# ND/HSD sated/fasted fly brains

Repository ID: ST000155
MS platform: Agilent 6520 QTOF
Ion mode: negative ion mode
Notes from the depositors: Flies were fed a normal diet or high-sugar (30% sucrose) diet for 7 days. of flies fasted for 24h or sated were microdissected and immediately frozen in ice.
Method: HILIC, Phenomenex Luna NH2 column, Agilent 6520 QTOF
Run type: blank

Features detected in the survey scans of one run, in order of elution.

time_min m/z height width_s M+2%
30.80 129.091 6.5e2 16 -
30.80 417.081 6.2e2 6 -
30.80 317.888 5.9e2 19 -
30.82 413.826 1.0e3 12 -
30.82 155.060 6.8e2 112 -
30.82 198.955 6.5e2 29 -
30.82 353.857 6.2e2 28 -
30.83 233.046 1.2e3 53 -
30.83 196.907 7.7e2 10 -
30.85 364.891 8.3e2 31 -
30.85 129.094 7.7e2 8 -
30.85 275.107 5.5e2 12 -
30.85 655.798 5.5e2 12 -
30.87 192.067 5.7e2 15 -
30.88 199.169 8.9e2 12 -
30.88 312.984 7.0e2 10 -
30.92 247.047 9.6e2 12 -
30.92 195.035 8.0e2 23 -
30.92 209.936 6.7e2 33 -
30.93 115.076 1.0e3 77 -
30.93 958.980 8.3e2 18 -
30.93 275.879 6.6e2 28 -
30.93 356.846 5.9e2 49 -
30.95 227.201 1.1e3 37 -
30.95 727.990 5.4e2 31 -
30.95 516.798 5.4e2 14 -
30.95 276.928 5.2e2 13 -
30.97 272.877 7.7e2 7 -
30.97 478.837 6.1e2 58 -
30.98 260.921 8.9e2 12 -
31.00 415.870 1.1e3 12 -
31.00 177.043 9.8e2 4 -
31.00 254.908 8.4e2 16 -
31.00 129.090 5.6e2 17 -
31.02 311.906 8.9e2 61 -
31.02 434.975 6.7e2 10 -
31.02 554.819 5.6e2 32 -
31.03 214.911 1.2e3 17 -
31.03 141.018 5.5e2 8 -
31.03 448.989 5.4e2 59 -
